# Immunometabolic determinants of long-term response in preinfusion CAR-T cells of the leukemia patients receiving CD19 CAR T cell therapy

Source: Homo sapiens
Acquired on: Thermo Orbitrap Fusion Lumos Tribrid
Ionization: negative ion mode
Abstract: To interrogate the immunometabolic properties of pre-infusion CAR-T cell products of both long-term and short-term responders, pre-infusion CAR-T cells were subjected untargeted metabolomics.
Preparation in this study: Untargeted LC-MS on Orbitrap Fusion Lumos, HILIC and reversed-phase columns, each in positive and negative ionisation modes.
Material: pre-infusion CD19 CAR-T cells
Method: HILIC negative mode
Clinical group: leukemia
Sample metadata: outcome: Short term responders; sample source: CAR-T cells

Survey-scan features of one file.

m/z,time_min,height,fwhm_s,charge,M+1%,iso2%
421.006,8.64,5.5e4,5,-,-,-
243.062,8.64,3.8e4,6,-,-,-
399.144,8.64,3.6e4,10,-,-,-
217.003,8.64,2.4e5,41,-,-,-
202.055,8.64,2.3e5,3,-,-,-
478.983,8.64,9.0e4,5,-,-,-
236.971,8.64,7.7e4,22,-,-,-
256.896,8.64,5.9e4,13,-,-,-
152.002,8.64,4.9e4,4,-,-,-
280.023,8.64,3.7e4,5,-,-,-
394.840,8.64,3.6e4,13,-,-,-
194.948,8.64,3.2e4,4,-,-,-
401.006,8.65,2.4e5,5,1,13,-
115.040,8.65,2.2e5,55,-,-,-
427.014,8.65,2.1e5,5,1,14,-
116.929,8.65,1.8e5,7,-,-,-
116.025,8.65,1.8e5,5,-,-,-
405.032,8.65,1.3e5,5,-,-,-
442.987,8.65,1.1e5,5,-,-,-
202.472,8.65,8.6e4,6,-,-,-
175.072,8.65,8.3e4,10,-,-,-
382.995,8.65,5.9e4,4,-,-,-
224.989,8.65,5.1e4,29,-,-,-
202.058,8.66,2.6e5,14,-,-,-
260.976,8.66,7.0e4,13,-,-,-
338.899,8.66,6.4e4,13,-,-,-
302.005,8.66,5.4e4,5,-,-,-
204.086,8.66,3.5e4,6,-,-,-
201.114,8.66,3.0e4,43,-,-,-
311.015,8.67,5.0e4,5,-,-,-
242.965,8.67,3.0e4,5,-,-,-
111.020,8.68,3.0e5,15,-,-,-
124.122,8.68,2.7e5,19,-,-,-
121.045,8.68,2.0e5,36,-,-,-
116.035,8.68,1.4e5,141,-,-,-
165.019,8.68,1.1e5,56,-,-,-
187.098,8.68,4.7e4,81,-,-,-
231.978,8.68,4.7e4,24,-,-,-
220.971,8.68,3.1e4,7,-,-,-
288.909,8.69,1.1e5,5,-,-,-
173.004,8.69,7.3e4,20,-,-,-
166.984,8.69,6.3e4,26,-,-,-
313.931,8.69,5.4e4,3,-,-,-
141.023,8.69,3.8e4,4,-,-,-
230.980,8.69,3.5e4,43,-,-,-
212.928,8.69,3.2e4,8,-,-,-
268.942,8.70,1.4e5,33,-,-,-
267.072,8.70,8.4e4,7,-,-,-
286.898,8.70,6.9e4,32,-,-,-
216.099,8.70,5.3e4,9,-,-,-
193.036,8.70,4.3e4,5,-,-,-
112.999,8.71,2.8e5,7,-,-,-
234.976,8.71,2.3e5,29,-,-,-
201.026,8.71,5.1e4,24,-,-,-
208.921,8.71,3.4e4,6,-,-,-
102.056,8.72,2.8e5,2,1,9,-
451.025,8.72,6.3e4,3,-,-,-
136.991,8.72,5.8e4,91,-,-,-
191.068,8.72,4.6e4,4,-,-,-
156.030,8.72,3.8e4,43,-,-,-
208.984,8.72,3.2e4,61,-,-,-
168.028,8.72,2.4e5,2,-,-,-
250.031,8.72,1.2e5,2,-,-,-
228.049,8.72,1.1e5,3,-,-,-
488.980,8.72,8.0e4,2,-,-,-
202.112,8.72,5.2e4,4,-,-,-
250.145,8.72,3.5e4,8,-,-,-
73.030,8.73,2.2e5,3,-,-,-
266.005,8.73,1.8e5,3,-,-,-
287.986,8.73,1.2e5,2,-,-,-
298.931,8.73,9.4e4,3,-,-,-
425.017,8.73,8.2e4,2,-,-,-
299.958,8.73,7.7e4,3,-,-,-
253.050,8.73,6.0e4,3,-,-,-
328.059,8.73,5.7e4,3,-,-,-
120.971,8.73,4.9e4,3,-,-,-
270.968,8.73,4.7e4,2,-,-,-
313.044,8.73,4.3e4,3,-,-,-
204.051,8.73,3.4e4,16,-,-,-
244.023,8.74,2.7e5,4,-,-,-
421.006,8.74,2.1e5,2,-,-,-
466.999,8.74,2.1e5,3,-,-,-
198.984,8.74,2.1e5,3,-,-,-
312.891,8.74,1.4e5,2,-,-,-
456.846,8.74,1.1e5,3,-,-,-
85.030,8.74,1.0e5,22,-,-,-
175.947,8.74,9.4e4,4,-,-,-
265.929,8.74,9.2e4,2,-,-,-
564.976,8.74,6.6e4,2,-,-,-
294.993,8.74,6.2e4,2,-,-,-
330.902,8.74,4.5e4,3,-,-,-
195.055,8.74,4.1e4,18,-,-,-
166.975,8.74,3.1e4,4,-,-,-
372.858,8.74,3.0e4,3,-,-,-
276.895,8.75,1.1e5,3,-,-,-
318.877,8.75,1.1e5,3,-,-,-
266.968,8.75,9.0e4,7,-,-,-
256.910,8.75,8.0e4,17,-,-,-
96.960,8.75,7.6e4,3,-,-,-
444.033,8.75,5.1e4,7,-,-,-
542.994,8.75,3.8e4,3,-,-,-
259.022,8.75,3.6e4,4,-,-,-
236.957,8.75,3.4e4,2,-,-,-
255.913,8.76,1.3e5,17,-,-,-
96.965,8.76,1.2e5,5,-,-,-
80.963,8.76,1.2e5,2,-,-,-
395.846,8.76,3.0e4,3,-,-,-
159.965,8.77,6.1e4,16,-,-,-
195.993,8.77,3.6e4,3,-,-,-
176.943,8.78,1.2e5,10,-,-,-
210.962,8.78,1.1e5,12,-,-,-
88.988,8.78,9.3e4,56,-,-,-
95.962,8.78,3.3e4,15,-,-,-
132.946,8.79,3.9e4,9,-,-,-
80.963,8.80,1.7e5,7,-,-,-
202.058,8.81,3.3e5,3,-,-,-
196.895,8.81,2.9e5,9,-,-,-
488.878,8.81,1.3e5,4,-,-,-
201.352,8.81,1.2e5,3,-,-,-
376.927,8.81,7.5e4,8,-,-,-
211.001,8.81,5.7e4,9,-,-,-
89.814,8.81,5.7e4,11,-,-,-
586.855,8.81,4.1e4,5,-,-,-
197.895,8.81,4.1e4,10,-,-,-
424.966,8.81,3.8e4,6,-,-,-
352.890,8.81,3.8e4,14,-,-,-
197.981,8.81,3.2e4,8,-,-,-
326.989,8.82,2.5e5,6,-,-,-
298.859,8.82,2.2e5,6,-,-,-
474.813,8.82,1.8e5,11,-,-,-
202.103,8.82,1.8e5,3,-,-,-
202.475,8.82,1.4e5,4,-,-,-
652.757,8.82,1.0e5,4,-,-,-
554.779,8.82,1.0e5,5,-,-,-
446.820,8.82,9.7e4,13,-,-,-
260.939,8.82,9.5e4,5,-,-,-
634.748,8.82,9.2e4,4,-,-,-
608.837,8.82,9.1e4,7,-,-,-
201.682,8.82,8.0e4,7,-,-,-
376.836,8.82,7.7e4,11,-,-,-
97.974,8.82,6.9e4,9,-,-,-
418.883,8.82,6.7e4,4,-,-,-
404.054,8.82,6.0e4,6,-,-,-
561.735,8.82,5.9e4,6,-,-,-
398.886,8.82,5.8e4,5,-,-,-
186.965,8.82,5.2e4,8,-,-,-
350.935,8.82,4.8e4,6,-,-,-
348.971,8.82,4.6e4,6,-,-,-
456.803,8.82,4.4e4,4,-,-,-
218.891,8.82,4.3e4,5,-,-,-
280.848,8.82,4.2e4,5,-,-,-
448.912,8.82,4.1e4,4,-,-,-
136.041,8.82,4.1e4,17,-,-,-
312.860,8.82,3.9e4,13,-,-,-
556.786,8.82,3.8e4,17,-,-,-
432.857,8.82,3.6e4,12,-,-,-
572.790,8.82,3.6e4,10,-,-,-
306.945,8.82,3.1e4,17,-,-,-
572.882,8.82,3.1e4,6,-,-,-
510.859,8.83,2.1e5,8,-,-,-
534.805,8.83,1.6e5,10,-,-,-
296.895,8.83,1.3e5,13,-,-,-
632.783,8.83,6.7e4,11,-,-,-
237.902,8.83,5.1e4,17,-,-,-
330.880,8.83,4.1e4,11,-,-,-
448.817,8.83,3.6e4,11,-,-,-
111.020,8.84,3.0e5,15,-,-,-
201.686,8.84,1.8e5,5,-,-,-
178.293,8.84,7.4e4,9,-,-,-
79.963,8.84,3.4e4,8,-,-,-
112.999,8.85,2.5e5,5,-,-,-
78.955,8.85,1.0e5,4,-,-,-
338.989,8.86,3.5e4,5,-,-,-
202.026,8.87,4.2e4,4,-,-,-
526.826,8.87,3.5e4,7,-,-,-
202.128,8.87,3.4e4,6,-,-,-
250.867,8.87,3.2e4,10,-,-,-
428.847,8.87,3.2e4,14,-,-,-
202.099,8.88,1.8e5,7,-,-,-
241.012,8.88,1.7e5,4,-,-,-
96.976,8.88,7.0e4,8,-,-,-
194.966,8.88,3.7e4,6,-,-,-
151.051,8.88,3.4e4,114,-,-,-
73.030,8.89,1.6e5,8,-,-,-
532.841,8.89,1.4e5,14,-,-,-
275.023,8.89,3.1e4,12,-,-,-
273.038,8.90,2.6e5,6,1,7,-
124.122,8.90,2.6e5,24,-,-,-
316.967,8.90,9.4e4,13,-,-,-
232.902,8.90,5.7e4,17,-,-,-
398.026,8.90,3.7e4,9,-,-,-
312.942,8.90,2.4e5,14,-,-,-
394.846,8.90,2.4e5,16,1,9,-
300.049,8.90,1.7e5,8,-,-,-
356.862,8.90,1.6e5,13,-,-,-
630.819,8.90,7.1e4,11,-,-,-
454.839,8.90,5.5e4,13,-,-,-
392.858,8.90,5.3e4,3,-,-,-
145.062,8.90,3.1e4,8,-,-,-
296.869,8.91,2.4e5,14,-,-,-
338.916,8.91,7.4e4,14,-,-,-
256.918,8.91,5.9e4,13,-,-,-
454.813,8.91,4.5e4,15,-,-,-
496.795,8.91,3.7e4,11,-,-,-
434.864,8.92,2.2e5,13,-,-,-
191.010,8.92,1.1e5,10,-,-,-
444.820,8.93,1.6e5,17,-,-,-
346.843,8.93,1.4e5,14,-,-,-
466.801,8.93,7.0e4,10,-,-,-
564.779,8.93,4.2e4,11,-,-,-
212.971,8.93,3.4e4,5,-,-,-
251.989,8.93,3.2e4,4,-,-,-
330.953,8.93,3.1e4,13,-,-,-
274.904,8.93,3.0e4,9,-,-,-
73.030,8.94,3.1e5,5,-,-,-
113.021,8.94,1.7e5,14,-,-,-
442.004,8.94,1.3e5,5,-,-,-
181.038,8.94,8.3e4,9,-,-,-
214.996,8.94,8.1e4,7,-,-,-
88.040,8.94,7.1e4,9,-,-,-
343.995,8.94,6.9e4,6,-,-,-
348.843,8.94,5.3e4,17,-,-,-
539.981,8.94,4.8e4,5,-,-,-
254.959,8.94,4.8e4,10,-,-,-
230.007,8.94,4.2e4,4,-,-,-
554.823,8.94,4.1e4,9,-,-,-
212.981,8.94,4.1e4,5,-,-,-
218.933,8.94,3.8e4,17,-,-,-
152.960,8.94,3.7e4,4,-,-,-
637.959,8.94,3.5e4,3,-,-,-
115.004,8.96,1.4e5,26,-,-,-
291.083,8.97,5.9e4,6,-,-,-
175.947,8.98,9.0e4,11,-,-,-
258.038,8.98,3.6e4,4,-,-,-
177.034,8.98,3.0e4,12,-,-,-
252.924,8.98,3.1e5,10,-,-,-
312.891,8.98,2.0e5,6,-,-,-
276.895,8.98,1.9e5,10,-,-,-
318.877,8.98,1.2e5,13,-,-,-
374.847,8.98,1.2e5,9,-,-,-
236.978,8.98,9.3e4,2,-,-,-
456.846,8.98,8.9e4,8,-,-,-
294.880,8.98,7.5e4,5,-,-,-
298.931,8.98,6.9e4,7,-,-,-
315.880,8.98,6.6e4,9,-,-,-
258.950,8.98,6.1e4,10,-,-,-
265.929,8.98,6.0e4,8,-,-,-
330.870,8.98,5.7e4,11,-,-,-
235.913,8.98,4.8e4,6,-,-,-
330.902,8.98,4.7e4,6,-,-,-
372.858,8.98,4.6e4,7,-,-,-
416.828,8.98,4.5e4,6,-,-,-
434.813,8.98,4.4e4,4,-,-,-
476.820,8.98,4.2e4,9,-,-,-
253.924,8.98,4.2e4,10,-,-,-
390.869,8.98,4.1e4,7,-,-,-
173.958,8.98,3.4e4,8,-,-,-
157.062,8.98,3.2e4,4,-,-,-
316.877,8.98,3.2e4,6,-,-,-
114.028,8.99,2.5e5,8,-,-,-
460.028,8.99,2.3e5,4,1,14,-
482.010,8.99,1.8e5,4,1,15,-
384.033,8.99,1.1e5,4,-,-,-
236.971,8.99,6.4e4,7,-,-,-
579.987,8.99,6.3e4,4,-,-,-
212.910,8.99,5.1e4,13,-,-,-
294.993,8.99,5.1e4,6,-,-,-
368.825,8.99,3.8e4,7,-,-,-
601.969,8.99,3.4e4,3,-,-,-
191.036,8.99,3.0e4,13,-,-,-
198.984,9.00,1.9e5,11,-,-,-
308.887,9.00,5.7e4,11,-,-,-
195.056,9.00,5.6e4,7,-,-,-
260.976,9.00,4.6e4,4,-,-,-
440.028,9.00,4.1e4,3,-,-,-
73.029,9.01,1.6e5,2,-,-,-
116.929,9.01,1.2e5,140,-,-,-
232.925,9.01,1.2e5,7,-,-,-
156.936,9.01,5.9e4,14,-,-,-
196.995,9.01,4.5e4,4,-,-,-
238.911,9.01,3.6e4,5,-,-,-
194.028,9.01,3.5e4,11,-,-,-
380.945,9.01,3.1e4,2,-,-,-
136.965,9.01,3.1e4,6,-,-,-
357.000,9.02,3.4e5,4,1,8,-
166.975,9.02,2.9e5,4,-,-,-
378.981,9.02,1.3e5,3,-,-,-
191.010,9.02,1.2e5,9,-,-,-
423.055,9.02,7.2e4,2,-,-,-
154.947,9.02,5.2e4,7,-,-,-
237.988,9.02,4.9e4,2,-,-,-
201.026,9.02,4.0e4,9,-,-,-
184.986,9.02,3.4e4,9,-,-,-
325.078,9.03,3.4e5,3,-,-,-
429.058,9.03,6.7e4,3,-,-,-
268.942,9.03,5.7e4,5,-,-,-
123.056,9.03,3.6e4,76,-,-,-
88.004,9.04,2.7e5,10,-,-,-
201.682,9.04,2.5e5,6,-,-,-
597.023,9.04,2.3e5,3,-,-,-
553.059,9.04,1.3e5,3,-,-,-
577.004,9.04,9.4e4,4,-,-,-
632.206,9.04,5.8e4,3,-,-,-
113.021,9.05,2.0e5,15,-,-,-
201.071,9.05,1.9e5,7,-,-,-
575.040,9.05,1.3e5,3,-,-,-
639.118,9.05,6.0e4,5,-,-,-
673.019,9.05,6.0e4,7,-,-,-
176.028,9.05,4.9e4,9,-,-,-
439.108,9.06,3.3e5,7,1,16,-
194.039,9.06,2.7e5,47,-,-,-
525.087,9.06,1.9e5,4,-,-,-
201.352,9.06,1.7e5,5,-,-,-
723.204,9.06,1.1e5,7,-,-,-
116.983,9.06,4.2e4,34,-,-,-
287.994,9.07,2.7e5,51,-,-,-
178.293,9.07,2.5e5,3,-,-,-
173.009,9.07,1.9e5,38,-,-,-
89.276,9.07,1.8e5,6,-,-,-
133.002,9.07,6.2e4,7,-,-,-
112.999,9.08,3.1e5,10,-,-,-
87.009,9.08,2.9e5,9,-,-,-
73.030,9.08,2.3e5,8,-,-,-
89.278,9.08,1.7e5,5,-,-,-
99.009,9.08,1.3e5,153,-,-,-
175.025,9.08,1.2e5,4,-,-,-
131.035,9.08,1.0e5,13,-,-,-
89.813,9.08,1.0e5,8,-,-,-
79.470,9.08,7.1e4,4,-,-,-
413.025,9.08,4.8e4,7,-,-,-
89.021,9.08,4.5e4,14,-,-,-
202.102,9.09,2.5e5,8,-,-,-
101.024,9.09,1.9e5,20,-,-,-
411.024,9.09,1.2e5,5,-,-,-
85.029,9.09,1.1e5,45,-,-,-
739.164,9.09,8.9e4,5,-,-,-
457.029,9.09,8.8e4,4,-,-,-
399.060,9.09,7.5e4,8,-,-,-
606.978,9.09,5.7e4,7,-,-,-
497.038,9.09,4.9e4,7,-,-,-
89.527,9.09,4.2e4,4,-,-,-
89.528,9.09,3.5e4,3,-,-,-
123.902,9.09,3.2e4,21,-,-,-
111.020,9.10,3.2e5,5,-,-,-
509.001,9.10,7.2e4,7,-,-,-
339.094,9.10,6.9e4,4,-,-,-
499.045,9.10,4.9e4,5,-,-,-
279.376,9.10,4.5e4,12,-,-,-
114.028,9.11,2.8e5,7,-,-,-
289.033,9.11,2.5e5,6,-,-,-
129.019,9.11,2.1e5,99,-,-,-
112.015,9.11,1.5e5,57,-,-,-
179.038,9.11,1.1e5,65,-,-,-
136.965,9.11,4.3e4,4,-,-,-
136.991,9.11,3.4e4,67,-,-,-
124.040,9.12,1.6e5,73,-,-,-
131.083,9.12,1.4e5,8,-,-,-
293.176,9.12,4.9e4,82,-,-,-
252.952,9.12,4.0e4,3,-,-,-
597.023,9.13,1.9e5,4,-,-,-
201.352,9.13,1.6e5,3,-,-,-
114.020,9.13,1.4e5,41,-,-,-
202.112,9.13,1.2e5,4,-,-,-
78.961,9.13,1.0e5,12,-,-,-
120.061,9.13,5.1e4,49,-,-,-
140.012,9.14,3.3e5,6,-,-,-
201.683,9.14,2.2e5,5,-,-,-
232.952,9.14,7.5e4,6,-,-,-
543.098,9.14,6.4e4,4,-,-,-
271.081,9.14,5.5e4,6,-,-,-
196.895,9.14,4.6e4,15,-,-,-
88.004,9.15,2.3e5,3,-,-,-
91.030,9.15,1.5e5,12,-,-,-
290.968,9.15,9.4e4,5,-,-,-
461.078,9.15,4.6e4,6,-,-,-
98.025,9.16,1.4e5,11,-,-,-
156.991,9.16,3.3e4,64,-,-,-
288.996,9.16,3.2e4,10,-,-,-
133.014,9.17,3.2e5,12,-,-,-
94.981,9.17,1.7e5,12,-,-,-
194.938,9.17,3.6e4,6,-,-,-
357.948,9.17,3.4e4,10,-,-,-
145.098,9.18,1.7e5,6,-,-,-
628.057,9.18,1.7e5,4,1,25,-
191.010,9.18,1.4e5,9,-,-,-
726.035,9.18,6.6e4,3,-,-,-
480.183,9.18,6.0e4,4,-,-,-
312.943,9.18,4.1e4,14,-,-,-
317.058,9.18,3.2e4,5,-,-,-
121.030,9.19,2.1e5,35,-,-,-
129.056,9.19,1.9e5,7,-,-,-
244.142,9.19,1.3e5,5,-,-,-
237.989,9.19,9.9e4,11,-,-,-
202.115,9.19,7.2e4,3,-,-,-
250.145,9.19,3.2e4,25,-,-,-
111.020,9.20,3.0e5,9,1,6,-
115.040,9.20,2.1e5,11,-,-,-
116.026,9.20,2.1e5,32,-,-,-
292.924,9.20,1.5e5,11,-,-,-
276.895,9.20,1.1e5,24,-,-,-
